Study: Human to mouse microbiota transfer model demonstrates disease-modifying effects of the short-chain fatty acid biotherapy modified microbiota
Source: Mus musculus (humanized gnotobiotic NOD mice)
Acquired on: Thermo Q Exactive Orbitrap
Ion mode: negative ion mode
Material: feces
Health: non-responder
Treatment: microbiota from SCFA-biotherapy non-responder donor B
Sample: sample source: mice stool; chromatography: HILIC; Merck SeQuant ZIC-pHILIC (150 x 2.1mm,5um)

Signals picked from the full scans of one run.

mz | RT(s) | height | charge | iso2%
200.0645 | 482 | 4.6e5 | - | -
159.0662 | 482 | 3.8e5 | - | -
238.0353 | 483 | 1.7e6 | - | -
318.1506 | 483 | 1.1e6 | - | -
229.0906 | 483 | 7.7e5 | - | -
281.0333 | 483 | 6.6e5 | - | -
332.0439 | 483 | 6.0e5 | - | -
215.0665 | 483 | 5.1e5 | - | -
358.1136 | 483 | 3.5e5 | - | -
297.0611 | 484 | 1.9e6 | - | -
403.1243 | 484 | 1.7e6 | - | -
258.1452 | 484 | 1.4e6 | - | -
221.0123 | 484 | 8.9e5 | - | -
131.0372 | 484 | 8.3e5 | - | -
282.0284 | 484 | 5.7e5 | - | -
117.0191 | 484 | 5.2e5 | - | -
210.0157 | 484 | 5.1e5 | - | -
177.0404 | 484 | 5.0e5 | - | -
85.0293 | 484 | 4.2e5 | - | -
628.3089 | 484 | 3.9e5 | - | -
201.0872 | 484 | 3.9e5 | - | -
303.1082 | 484 | 3.9e5 | - | -
323.1241 | 485 | 2.8e6 | - | -
212.0327 | 485 | 2.6e6 | - | -
293.1755 | 485 | 1.0e6 | - | -
172.0401 | 485 | 6.0e5 | - | -
218.1226 | 485 | 5.7e5 | - | -
194.0456 | 485 | 5.4e5 | - | -
263.0227 | 485 | 5.2e5 | - | -
225.0070 | 485 | 4.8e5 | - | -
351.1078 | 485 | 4.8e5 | - | -
301.0920 | 486 | 2.0e6 | - | -
614.3913 | 486 | 1.3e6 | 1 | -
288.1557 | 486 | 9.9e5 | - | -
286.1289 | 486 | 9.9e5 | - | -
152.9861 | 486 | 9.7e5 | - | -
190.0790 | 487 | 1.5e6 | - | -
190.0274 | 487 | 1.2e6 | - | -
237.1241 | 487 | 1.0e6 | - | -
633.2930 | 487 | 6.7e5 | - | -
337.1397 | 487 | 5.2e5 | - | -
220.0627 | 487 | 5.1e5 | - | -
221.1028 | 487 | 4.6e5 | - | -
250.0831 | 488 | 3.9e5 | - | -
303.1435 | 488 | 3.8e5 | - | -
111.0198 | 488 | 2.8e6 | - | -
123.9019 | 488 | 1.6e6 | - | -
190.0848 | 488 | 9.1e5 | - | -
245.0123 | 488 | 7.6e5 | - | -
278.0670 | 488 | 6.6e5 | - | -
205.0351 | 488 | 6.5e5 | - | -
347.1459 | 488 | 5.0e5 | - | -
269.1022 | 488 | 3.9e5 | - | -
368.0991 | 488 | 3.7e5 | - | -
613.3883 | 489 | 3.3e6 | - | -
251.0229 | 489 | 1.4e6 | - | -
675.3886 | 489 | 1.3e6 | 1 | -
595.1288 | 489 | 8.1e5 | - | -
375.1555 | 489 | 5.7e5 | - | -
321.1452 | 489 | 5.6e5 | - | -
167.0461 | 489 | 5.4e5 | - | -
351.1808 | 489 | 4.5e5 | - | -
303.0875 | 489 | 4.5e5 | - | -
174.0973 | 489 | 4.2e5 | - | -
302.1241 | 489 | 3.3e5 | - | -
359.0965 | 490 | 2.0e6 | - | -
311.1042 | 490 | 8.4e5 | - | -
248.0925 | 490 | 7.5e5 | - | -
207.0389 | 490 | 6.3e5 | - | -
395.1443 | 490 | 4.8e5 | - | -
313.1411 | 490 | 4.8e5 | - | -
149.0716 | 490 | 4.4e5 | - | -
214.0717 | 491 | 2.8e6 | - | -
180.0300 | 491 | 9.1e5 | - | -
232.0468 | 491 | 8.7e5 | - | -
114.0684 | 491 | 7.3e5 | - | -
226.1083 | 491 | 5.9e5 | - | -
135.0449 | 491 | 5.8e5 | - | -
433.1608 | 491 | 5.4e5 | - | -
168.0300 | 491 | 4.6e5 | - | -
247.0278 | 491 | 4.5e5 | - | -
222.1246 | 492 | 9.8e5 | - | -
381.1914 | 492 | 9.3e5 | - | -
384.1294 | 492 | 6.8e5 | - | -
503.2486 | 492 | 5.7e5 | - | -
293.0665 | 492 | 5.2e5 | - | -
361.1618 | 492 | 4.1e5 | - | -
563.1429 | 492 | 3.6e5 | - | -
242.0664 | 493 | 2.6e6 | - | -
227.0672 | 493 | 1.2e6 | - | -
162.0557 | 493 | 1.1e6 | - | -
139.0034 | 493 | 7.9e5 | - | -
247.0609 | 493 | 7.4e5 | - | -
205.0173 | 493 | 5.8e5 | - | -
377.1342 | 493 | 4.8e5 | - | -
302.0340 | 493 | 4.7e5 | - | -
278.1146 | 493 | 4.3e5 | - | -
334.0936 | 493 | 3.3e5 | - | -
202.0717 | 494 | 2.7e6 | - | -
199.0720 | 494 | 1.7e6 | - | -
152.0715 | 494 | 6.9e5 | - | -
281.1388 | 494 | 5.2e5 | - | -
281.1135 | 494 | 4.7e5 | - | -
162.0228 | 494 | 4.1e5 | - | -
211.0972 | 494 | 4.1e5 | - | -
220.0622 | 494 | 3.5e5 | - | -
100.0402 | 494 | 3.4e5 | - | -
457.3685 | 494 | 3.4e5 | - | -
265.0926 | 495 | 2.8e6 | - | -
273.0977 | 495 | 1.7e6 | - | -
176.0752 | 495 | 1.2e6 | - | -
258.0622 | 495 | 9.4e5 | - | -
197.0566 | 495 | 4.5e5 | - | -
145.0140 | 496 | 2.9e6 | - | -
285.0546 | 496 | 2.5e6 | - | -
170.0456 | 496 | 5.1e5 | - | -
294.0618 | 496 | 5.0e5 | - | -
392.1198 | 496 | 3.7e5 | - | -
301.1658 | 496 | 3.5e5 | - | -
217.0908 | 497 | 9.7e5 | - | -
267.0179 | 497 | 7.2e5 | - | -
234.0768 | 497 | 6.0e5 | - | -
265.0371 | 497 | 4.9e5 | - | -
356.0939 | 497 | 4.9e5 | - | -
225.0072 | 497 | 4.3e5 | - | -
260.9589 | 497 | 3.8e5 | - | -
158.1185 | 497 | 3.8e5 | - | -
167.0346 | 498 | 2.7e6 | - | -
109.0293 | 498 | 7.0e5 | - | -
258.9611 | 498 | 3.5e5 | - | -
317.1357 | 498 | 3.3e5 | - | -
333.1340 | 498 | 3.3e6 | 1 | -
161.0564 | 498 | 2.2e6 | - | -
299.1250 | 498 | 8.0e5 | - | -
239.0922 | 498 | 5.4e5 | - | -
152.0352 | 498 | 5.2e5 | - | -
236.0232 | 498 | 3.8e5 | - | -
298.0693 | 499 | 2.4e6 | 2 | -
288.0811 | 499 | 1.0e6 | - | -
163.0068 | 499 | 5.3e5 | - | -
315.1078 | 499 | 4.6e5 | - | -
182.0281 | 499 | 3.9e5 | - | -
296.0772 | 499 | 3.8e5 | - | -
399.0815 | 500 | 2.1e6 | 1 | -
276.1094 | 500 | 1.4e6 | - | -
141.0193 | 500 | 1.3e6 | - | -
271.0940 | 500 | 8.4e5 | - | -
376.1515 | 500 | 6.8e5 | - | -
350.1833 | 500 | 6.1e5 | - | -
185.0817 | 500 | 4.9e5 | - | -
378.1777 | 500 | 4.5e5 | - | -
303.1085 | 500 | 4.1e5 | - | -
290.1245 | 500 | 4.1e5 | - | -
282.0615 | 500 | 3.9e5 | - | -
372.2135 | 500 | 3.5e5 | - | -
379.1748 | 501 | 8.4e5 | - | -
598.1482 | 501 | 7.1e5 | - | -
331.0828 | 501 | 6.4e5 | - | -
126.0671 | 501 | 6.2e5 | - | -
127.0034 | 501 | 4.8e5 | - | -
186.0488 | 501 | 4.4e5 | - | -
377.1562 | 501 | 4.1e5 | - | -
239.1033 | 501 | 3.9e5 | - | -
161.0592 | 502 | 1.9e6 | - | -
161.0272 | 502 | 1.1e6 | - | -
226.0179 | 502 | 8.7e5 | - | -
300.0723 | 502 | 5.1e5 | - | -
276.1450 | 502 | 5.1e5 | - | -
285.1313 | 502 | 4.8e5 | - | -
97.0292 | 502 | 4.2e5 | - | -
433.1608 | 502 | 3.3e5 | - | -
306.1194 | 503 | 7.1e5 | - | -
289.5658 | 503 | 5.4e5 | - | -
325.1404 | 503 | 4.1e5 | - | -
283.0640 | 504 | 1.3e6 | - | -
224.0673 | 504 | 8.1e5 | - | -
343.1507 | 504 | 6.8e5 | - | -
327.1081 | 504 | 5.2e5 | - | -
181.0982 | 504 | 4.0e5 | - | -
242.1030 | 505 | 2.8e6 | - | -
579.1349 | 505 | 1.2e6 | - | -
281.1261 | 505 | 9.2e5 | - | -
178.0507 | 505 | 5.5e5 | - | -
237.0768 | 505 | 5.5e5 | - | -
314.0878 | 505 | 4.9e5 | - | -
439.1713 | 505 | 4.1e5 | - | -
103.0399 | 506 | 1.1e6 | - | -
241.0354 | 506 | 4.8e5 | - | -
350.0717 | 506 | 4.3e5 | - | -
276.0737 | 506 | 4.0e5 | - | -
353.1347 | 506 | 3.7e5 | - | -
413.1559 | 506 | 3.5e5 | - | -
160.0613 | 507 | 1.6e6 | - | -
155.0713 | 507 | 1.3e6 | - | -
440.1498 | 507 | 4.5e5 | - | -
450.1391 | 507 | 3.6e5 | - | -
290.1025 | 507 | 3.5e5 | - | -
316.0492 | 507 | 3.4e5 | - | -
216.0510 | 508 | 2.3e6 | - | -
289.0646 | 508 | 1.6e6 | - | -
349.1613 | 508 | 5.4e5 | - | -
339.1206 | 508 | 4.9e5 | - | -
204.0329 | 508 | 4.6e5 | - | -
275.1252 | 508 | 4.2e5 | - | -
113.0355 | 508 | 3.9e5 | - | -
136.9912 | 508 | 8.0e5 | - | -
359.1152 | 508 | 4.6e5 | - | -
345.1779 | 508 | 4.2e5 | - | -
389.1078 | 508 | 4.0e5 | - | -
335.0787 | 508 | 3.9e5 | - | -
125.0605 | 508 | 3.5e5 | - | -
183.0296 | 509 | 2.4e6 | - | -
260.0861 | 509 | 6.1e5 | - | -
233.0123 | 509 | 5.8e5 | - | -
319.1296 | 509 | 5.7e5 | - | -
349.0909 | 509 | 3.9e5 | - | -
237.0073 | 509 | 3.4e5 | - | -
385.1134 | 510 | 3.3e6 | 1 | -
386.1457 | 510 | 7.6e5 | - | -
185.0645 | 510 | 7.6e5 | - | -
244.0458 | 510 | 5.4e5 | - | -
220.0727 | 510 | 5.3e5 | - | -
222.0437 | 510 | 4.9e5 | - | -
184.0250 | 510 | 4.2e5 | - | -
191.0826 | 510 | 4.2e5 | - | -
283.5658 | 510 | 3.9e5 | - | -
415.1858 | 510 | 3.7e5 | - | -
377.1335 | 510 | 3.5e5 | - | -
212.0928 | 511 | 2.0e6 | - | -
253.0830 | 511 | 5.4e5 | - | -
113.0606 | 511 | 4.9e5 | - | -
433.1288 | 511 | 3.5e5 | - | -
375.1287 | 511 | 3.5e5 | - | -
282.0612 | 511 | 3.5e5 | - | -
313.1409 | 511 | 3.4e5 | - | -
344.1344 | 512 | 4.4e5 | - | -
563.1437 | 512 | 4.2e5 | - | -
255.0707 | 512 | 3.9e5 | - | -
191.0923 | 512 | 3.6e5 | - | -
173.0530 | 513 | 2.1e6 | 2 | -
217.0827 | 513 | 1.2e6 | - | -
210.0881 | 513 | 6.6e5 | - | -
304.5710 | 513 | 5.4e5 | - | -
315.1672 | 513 | 5.1e5 | - | -
248.0784 | 513 | 4.8e5 | - | -
228.0509 | 513 | 3.4e5 | - | -
367.1503 | 513 | 3.1e5 | - | -
206.9966 | 514 | 1.8e6 | - | -
333.0285 | 514 | 9.2e5 | - | -
192.0675 | 515 | 3.3e6 | 2 | -
232.0833 | 515 | 1.8e6 | - | -
221.0124 | 515 | 1.4e6 | - | -
190.0727 | 515 | 1.2e6 | - | -
249.0874 | 515 | 8.9e5 | - | -
383.1268 | 515 | 8.7e5 | - | -
371.2658 | 515 | 6.3e5 | - | -
309.1093 | 515 | 5.4e5 | - | -
157.0869 | 515 | 4.6e5 | - | -
282.1456 | 515 | 3.9e5 | - | -
201.0664 | 515 | 3.7e5 | - | -
130.0872 | 515 | 3.5e5 | - | -
317.1138 | 516 | 1.1e6 | - | -
299.1248 | 516 | 8.7e5 | - | -
298.1054 | 516 | 5.5e5 | - | -
306.1460 | 516 | 4.9e5 | - | -
272.0604 | 516 | 4.7e5 | - | -
112.0403 | 516 | 4.0e5 | - | -
356.1337 | 516 | 4.0e5 | - | -
210.0405 | 516 | 3.3e5 | - | -
597.1451 | 517 | 2.3e6 | - | -
385.1427 | 517 | 1.5e6 | - | -
410.1459 | 517 | 6.7e5 | - | -
356.0928 | 517 | 6.4e5 | - | -
158.0457 | 517 | 5.4e5 | - | -
287.1251 | 517 | 5.0e5 | - | -
337.1402 | 517 | 4.9e5 | - | -
238.0611 | 517 | 4.7e5 | - | -
393.1300 | 517 | 3.6e5 | - | -
219.0064 | 517 | 1.1e6 | - | -
290.0670 | 517 | 8.3e5 | - | -
316.1033 | 517 | 7.1e5 | - | -
111.0086 | 517 | 5.8e5 | - | -
326.0880 | 517 | 5.8e5 | - | -
180.0417 | 517 | 5.4e5 | - | -
321.0282 | 517 | 4.8e5 | - | -
339.1196 | 517 | 4.8e5 | - | -
268.0943 | 517 | 4.1e5 | - | -
278.1022 | 517 | 3.7e5 | - | -
244.0720 | 517 | 3.5e5 | - | -
353.1344 | 517 | 3.1e5 | - | -
142.0508 | 518 | 2.5e6 | - | -
262.1194 | 518 | 9.3e5 | - | -
198.0407 | 518 | 7.9e5 | - | -
333.1086 | 518 | 4.9e5 | - | -
122.0246 | 518 | 3.9e5 | - | -
165.0415 | 519 | 2.7e6 | - | -
261.0615 | 519 | 2.4e6 | - | -
165.9897 | 519 | 6.9e5 | - | -
258.0701 | 519 | 5.8e5 | - | -
157.0695 | 519 | 5.3e5 | - | -
249.0613 | 519 | 4.7e5 | - | -
181.0340 | 519 | 4.6e5 | - | -
291.0715 | 519 | 4.4e5 | - | -
285.0964 | 519 | 3.4e5 | - | -
379.1231 | 520 | 7.0e5 | - | -
132.0664 | 520 | 4.9e5 | - | -
212.1035 | 520 | 3.5e5 | - | -
156.0301 | 520 | 3.3e5 | - | -
189.0399 | 521 | 2.9e6 | - | -
287.0926 | 521 | 2.6e6 | 1 | -
163.0399 | 521 | 1.3e6 | - | -
166.9819 | 521 | 7.5e5 | - | -
557.1420 | 521 | 7.2e5 | - | -
357.1190 | 521 | 6.3e5 | - | -
309.1457 | 521 | 4.6e5 | - | -
450.1393 | 521 | 3.7e5 | - | -
354.0887 | 521 | 3.3e5 | - | -
202.1082 | 522 | 2.8e6 | - | -
213.0404 | 522 | 1.1e6 | - | -
358.1500 | 522 | 5.6e5 | - | -
156.0773 | 522 | 4.4e5 | - | -
277.2170 | 522 | 4.3e5 | - | -
342.0911 | 522 | 3.9e5 | - | -
137.0355 | 522 | 3.8e5 | - | -
323.1613 | 522 | 3.8e5 | - | -
117.0191 | 522 | 3.6e5 | - | -
140.0351 | 522 | 3.2e5 | - | -
125.0242 | 523 | 3.1e6 | - | -
139.0399 | 523 | 2.0e6 | - | -
244.1297 | 523 | 1.7e6 | - | -
478.2302 | 523 | 6.7e5 | - | -
204.0332 | 523 | 5.5e5 | - | -
161.0229 | 523 | 5.1e5 | - | -
179.0554 | 523 | 5.0e5 | - | -
238.1082 | 523 | 4.4e5 | - | -
197.0563 | 523 | 3.9e5 | - | -
222.0434 | 523 | 3.6e5 | - | -
283.0460 | 523 | 3.5e5 | - | -
220.0618 | 523 | 3.3e5 | - | -
253.0359 | 523 | 3.2e5 | - | -
145.0502 | 524 | 9.6e5 | - | -
381.1298 | 524 | 5.7e5 | - | -
162.0771 | 524 | 5.1e5 | - | -
318.1184 | 524 | 4.9e5 | - | -
103.0035 | 524 | 3.4e5 | - | -
278.0669 | 525 | 7.6e5 | - | -
169.0617 | 525 | 6.9e5 | - | -
179.0824 | 525 | 6.4e5 | - | -
335.1365 | 525 | 6.0e5 | - | -
301.0560 | 525 | 4.7e5 | - | -
320.0789 | 525 | 4.4e5 | - | -
177.0225 | 526 | 3.1e6 | - | -
166.0537 | 526 | 7.5e5 | - | -
293.0334 | 526 | 4.2e5 | - | -
351.1556 | 526 | 3.6e5 | - | -
380.0981 | 527 | 1.7e6 | - | -
298.0912 | 527 | 1.2e6 | - | -
153.0391 | 527 | 9.4e5 | - | -
331.1026 | 527 | 2.8e6 | - | -
408.1147 | 527 | 2.3e6 | - | -
230.0660 | 527 | 7.8e5 | - | -
215.1286 | 527 | 6.7e5 | - | -
197.0817 | 527 | 5.5e5 | - | -
227.0230 | 527 | 5.2e5 | - | -
365.0875 | 527 | 4.3e5 | - | -
290.1247 | 527 | 3.4e5 | - | -
222.5984 | 527 | 3.2e5 | - | -
197.1180 | 527 | 3.1e5 | - | -
182.0821 | 528 | 1.4e6 | - | -
401.1071 | 528 | 1.1e6 | - | -
235.0720 | 528 | 5.1e5 | - | -
87.0449 | 528 | 4.2e5 | - | -
267.1234 | 528 | 3.9e5 | - | -
411.1422 | 528 | 3.5e5 | - | -
213.0767 | 529 | 2.9e6 | 1 | -
160.0073 | 529 | 9.6e5 | - | -
254.0494 | 529 | 3.6e5 | - | -
293.1141 | 529 | 3.3e5 | - | -
181.0174 | 530 | 3.2e6 | - | -
272.1137 | 530 | 9.5e5 | - | -
161.0343 | 530 | 7.5e5 | - | -
341.1339 | 530 | 6.6e5 | - | -
317.0333 | 530 | 5.9e5 | - | -
285.1334 | 530 | 4.6e5 | - | -
486.2092 | 530 | 4.5e5 | - | -
364.1508 | 530 | 3.5e5 | - | -
207.0497 | 530 | 3.4e5 | - | -
161.0593 | 531 | 1.1e6 | - | -
177.0675 | 531 | 8.5e5 | - | -
161.0271 | 531 | 5.9e5 | - | -
398.1448 | 531 | 4.2e5 | - | -
315.1210 | 531 | 4.2e5 | - | -
213.0599 | 531 | 3.7e5 | - | -
439.1717 | 531 | 3.3e5 | - | -
181.0504 | 532 | 2.8e6 | - | -
99.0450 | 532 | 1.8e6 | - | -
202.0290 | 532 | 1.5e6 | - | -
355.1481 | 532 | 7.5e5 | - | -
409.1179 | 532 | 6.2e5 | - | -
332.1069 | 532 | 5.1e5 | - | -
